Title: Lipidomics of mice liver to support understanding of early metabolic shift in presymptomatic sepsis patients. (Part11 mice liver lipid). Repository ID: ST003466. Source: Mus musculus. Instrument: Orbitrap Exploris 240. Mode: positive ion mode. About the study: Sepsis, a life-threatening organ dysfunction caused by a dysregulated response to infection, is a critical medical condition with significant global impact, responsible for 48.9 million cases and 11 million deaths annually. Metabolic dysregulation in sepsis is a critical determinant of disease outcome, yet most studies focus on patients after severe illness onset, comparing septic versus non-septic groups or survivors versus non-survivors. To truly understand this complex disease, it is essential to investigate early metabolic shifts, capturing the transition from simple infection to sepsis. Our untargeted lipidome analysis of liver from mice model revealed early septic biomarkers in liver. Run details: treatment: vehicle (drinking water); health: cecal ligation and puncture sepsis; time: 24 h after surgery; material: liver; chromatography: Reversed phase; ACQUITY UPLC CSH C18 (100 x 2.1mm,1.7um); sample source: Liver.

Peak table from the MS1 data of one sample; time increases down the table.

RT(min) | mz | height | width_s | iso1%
7.49 | 857.184 | 5.0e5 | 4 | -
7.50 | 722.553 | 9.6e5 | 3 | -
7.50 | 536.504 | 7.4e5 | 5 | 46
7.50 | 828.489 | 5.7e5 | 5 | -
7.50 | 838.198 | 4.5e5 | 3 | -
7.51 | 817.190 | 1.3e6 | 3 | -
7.51 | 577.519 | 8.1e5 | 4 | -
7.51 | 914.530 | 6.6e5 | 3 | -
7.53 | 856.226 | 1.1e6 | 6 | -
7.57 | 1198.318 | 2.0e6 | 5 | -
7.57 | 631.511 | 2.0e6 | 9 | -
7.57 | 603.533 | 9.4e5 | 6 | -
7.58 | 227.449 | 1.7e6 | 9 | -
7.59 | 843.523 | 2.0e6 | 13 | -
7.59 | 1150.345 | 2.0e6 | 9 | -
7.59 | 771.063 | 1.6e6 | 6 | -
7.60 | 1284.262 | 1.3e6 | 6 | -
7.62 | 227.452 | 1.6e6 | 8 | -
7.64 | 1206.827 | 1.2e6 | 4 | -
7.65 | 811.539 | 2.1e6 | 11 | -
7.65 | 743.197 | 2.1e6 | 5 | -
7.65 | 1190.321 | 1.7e6 | 4 | 87
7.67 | 1198.315 | 1.6e6 | 2 | 83
7.69 | 798.531 | 2.1e6 | 10 | -
7.70 | 806.264 | 5.2e5 | 3 | -
7.71 | 848.542 | 2.1e6 | 7 | -
7.71 | 942.528 | 1.1e6 | 5 | -
7.71 | 865.530 | 8.5e5 | 8 | -
7.72 | 845.528 | 7.8e5 | 3 | 60
7.72 | 227.452 | 3.5e5 | 12 | -
7.72 | 820.532 | 3.2e5 | 4 | -
7.73 | 915.536 | 6.4e5 | 5 | -
7.74 | 1195.837 | 6.6e5 | 7 | -
7.75 | 732.553 | 4.3e5 | 10 | -
7.75 | 662.569 | 2.2e5 | 5 | -
7.76 | 793.556 | 8.0e5 | 10 | -
7.76 | 791.056 | 5.0e5 | 8 | -
7.76 | 708.555 | 4.2e5 | 6 | -
7.76 | 702.456 | 4.2e5 | 7 | -
7.76 | 850.247 | 2.7e5 | 4 | -
7.77 | 685.482 | 9.0e5 | 6 | 49
7.77 | 728.268 | 4.8e5 | 6 | -
7.77 | 242.121 | 2.6e5 | 7 | -
7.77 | 238.099 | 2.0e5 | 3 | -
7.79 | 680.524 | 1.3e6 | 9 | 53
7.79 | 701.452 | 8.7e5 | 7 | -
7.81 | 868.539 | 1.1e6 | 11 | 56
7.81 | 830.566 | 5.6e5 | 10 | -
7.81 | 968.541 | 5.4e5 | 13 | -
7.81 | 729.266 | 3.9e5 | 8 | -
7.81 | 866.525 | 3.7e5 | 12 | -
7.81 | 350.254 | 3.1e5 | 6 | -
7.82 | 704.229 | 1.2e6 | 7 | 31
7.82 | 717.588 | 9.0e5 | 7 | 48
7.82 | 788.543 | 8.8e5 | 7 | 69
7.82 | 864.525 | 5.2e5 | 15 | -
7.82 | 843.573 | 5.1e5 | 7 | -
7.82 | 557.457 | 4.3e5 | 7 | -
7.83 | 795.572 | 8.4e5 | 8 | 99
7.83 | 411.770 | 5.4e5 | 7 | 60
7.83 | 852.233 | 5.3e5 | 7 | -
7.83 | 1176.819 | 5.0e5 | 7 | -
7.83 | 936.525 | 4.1e5 | 10 | -
7.83 | 798.527 | 3.8e5 | 4 | -
7.83 | 857.673 | 3.2e5 | 10 | -
7.83 | 1498.087 | 2.3e5 | 7 | -
7.84 | 807.067 | 9.7e5 | 7 | -
7.84 | 804.556 | 6.8e5 | 14 | -
7.84 | 853.229 | 5.5e5 | 7 | 82
7.85 | 874.557 | 1.0e6 | 11 | 57
7.85 | 816.554 | 9.9e5 | 8 | 38
7.85 | 782.030 | 7.3e5 | 9 | -
7.85 | 891.545 | 5.7e5 | 11 | 75
7.85 | 941.547 | 4.7e5 | 8 | -
7.85 | 1173.813 | 4.4e5 | 7 | -
7.85 | 842.638 | 3.9e5 | 13 | -
7.85 | 1184.801 | 3.5e5 | 4 | -
7.85 | 1151.791 | 3.4e5 | 7 | -
7.85 | 228.105 | 3.3e5 | 7 | -
7.85 | 759.999 | 3.1e5 | 8 | -
7.85 | 969.549 | 3.0e5 | 11 | -
7.86 | 778.472 | 1.1e6 | 10 | 42
7.86 | 803.556 | 5.4e5 | 9 | 106
7.86 | 836.608 | 5.0e5 | 8 | 57
7.86 | 566.457 | 2.4e5 | 8 | -
7.86 | 821.549 | 2.2e5 | 5 | -
7.87 | 580.494 | 1.8e6 | 8 | 31
7.87 | 813.609 | 9.5e5 | 8 | 53
7.87 | 824.472 | 5.4e5 | 9 | -
7.87 | 599.505 | 3.3e5 | 9 | -
7.87 | 831.567 | 2.9e5 | 12 | -
7.87 | 808.502 | 2.0e5 | 8 | -
7.88 | 842.567 | 8.3e5 | 10 | -
7.89 | 720.552 | 1.1e6 | 9 | 47
7.89 | 940.544 | 7.1e5 | 13 | -
7.89 | 846.456 | 4.8e5 | 11 | -
7.90 | 585.449 | 1.4e6 | 7 | 34
7.90 | 601.422 | 1.0e6 | 9 | 46
7.90 | 608.526 | 3.5e5 | 7 | -
7.90 | 872.554 | 3.1e5 | 4 | -
